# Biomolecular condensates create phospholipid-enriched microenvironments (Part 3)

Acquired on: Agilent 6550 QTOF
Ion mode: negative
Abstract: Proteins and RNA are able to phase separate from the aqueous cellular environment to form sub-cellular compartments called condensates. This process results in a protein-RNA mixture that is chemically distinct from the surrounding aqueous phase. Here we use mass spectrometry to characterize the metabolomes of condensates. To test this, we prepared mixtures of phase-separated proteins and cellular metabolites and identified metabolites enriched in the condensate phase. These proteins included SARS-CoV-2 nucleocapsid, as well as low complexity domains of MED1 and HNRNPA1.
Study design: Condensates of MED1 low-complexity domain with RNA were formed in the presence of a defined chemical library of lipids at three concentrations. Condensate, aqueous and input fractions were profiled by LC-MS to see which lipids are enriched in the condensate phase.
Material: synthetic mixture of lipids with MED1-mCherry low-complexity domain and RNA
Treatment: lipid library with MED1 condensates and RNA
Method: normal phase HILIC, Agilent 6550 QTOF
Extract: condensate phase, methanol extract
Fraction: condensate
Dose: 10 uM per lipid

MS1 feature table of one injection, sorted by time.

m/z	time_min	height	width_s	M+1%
504.929	25.89	6.8e3	4	-
128.997	25.89	6.5e3	21	-
213.076	25.89	6.0e3	19	-
279.125	25.89	5.9e3	19	-
183.066	25.89	5.7e3	22	-
214.050	25.89	5.2e3	11	-
221.118	25.89	4.9e3	13	-
355.175	25.89	4.7e3	10	-
463.014	25.89	4.7e3	20	-
221.153	25.89	4.2e3	7	-
125.061	25.89	4.2e3	6	-
325.166	25.91	1.4e4	134	-
345.054	25.91	1.2e4	25	-
231.139	25.91	1.0e4	62	-
388.980	25.91	9.2e3	29	-
236.103	25.91	8.8e3	24	-
212.137	25.91	8.5e3	42	-
243.151	25.91	7.4e3	28	-
786.968	25.91	6.7e3	7	-
429.211	25.93	2.0e4	180	-
399.200	25.93	1.9e4	148	-
416.198	25.93	1.6e4	60	-
295.156	25.93	1.3e4	159	-
164.041	25.93	1.2e4	100	-
227.093	25.93	1.2e4	106	-
347.167	25.93	1.2e4	52	-
711.056	25.93	1.1e4	8	-
326.989	25.93	1.1e4	44	-
428.213	25.93	9.5e3	28	-
413.206	25.93	8.5e3	17	-
103.038	25.93	8.3e3	25	-
398.202	25.93	8.2e3	16	-
255.123	25.93	8.0e3	34	-
749.012	25.93	7.6e3	6	-
228.205	25.93	6.8e3	6	-
147.066	25.93	6.2e3	9	-
673.100	25.95	1.7e4	26	-
173.027	25.95	1.7e4	179	-
266.018	25.95	1.4e4	106	-
163.040	25.95	1.2e4	96	-
155.071	25.95	1.2e4	92	-
201.026	25.95	1.0e4	8	-
697.042	25.95	8.0e3	11	-
408.991	25.95	6.4e3	27	-
101.024	25.95	6.0e3	21	-
383.206	25.96	1.2e4	84	-
208.995	25.96	1.1e4	55	-
235.095	25.96	9.3e3	17	-
178.999	25.96	6.9e3	10	-
145.045	25.98	1.8e4	8	-
236.039	25.98	1.7e4	8	-
129.092	25.98	1.5e4	149	-
176.999	25.98	1.0e4	9	-
695.082	25.98	8.3e3	16	-
132.014	25.98	8.3e3	18	-
173.081	25.98	7.7e3	18	-
230.990	25.98	7.4e3	8	-
139.998	25.98	6.9e3	16	-
297.006	25.99	1.5e4	156	-
365.034	25.99	1.4e4	41	-
355.026	25.99	1.1e4	73	-
353.032	25.99	1.0e4	49	-
143.035	25.99	7.9e3	19	-
268.013	25.99	5.6e3	5	-
351.022	26.01	2.3e4	58	-
120.035	26.01	1.5e4	193	-
332.041	26.01	1.2e4	60	-
223.011	26.01	1.0e4	46	-
192.991	26.01	8.4e3	32	-
659.085	26.03	2.1e4	58	-
188.025	26.03	1.4e4	135	-
391.171	26.03	5.8e3	7	-
259.005	26.04	8.6e3	5	-
204.033	26.04	7.4e3	18	-
351.045	26.06	1.2e4	69	-
325.196	26.06	9.7e3	75	-
987.172	26.06	9.1e3	29	-
203.034	26.06	9.0e3	43	-
161.936	26.06	8.4e3	23	-
326.992	26.08	1.2e4	66	-
158.940	26.08	1.0e4	47	-
343.005	26.08	8.0e3	22	-
254.995	26.08	7.6e3	17	-
172.029	26.08	6.6e3	13	-
208.032	26.09	8.3e3	26	-
213.149	26.09	7.6e3	37	-
285.991	26.09	6.8e3	31	-
251.013	26.09	6.7e3	11	-
267.087	26.09	6.6e3	36	-
247.042	26.09	6.4e3	8	-
350.052	26.11	1.5e4	147	-
280.043	26.11	8.6e3	17	-
183.003	26.11	8.2e3	46	-
222.016	26.11	7.5e3	14	-
207.996	26.11	6.9e3	18	-
417.074	26.11	6.3e3	13	-
201.024	26.13	8.9e3	16	-
354.031	26.14	1.3e4	97	-
157.088	26.14	1.3e4	105	-
333.037	26.14	7.3e3	17	-
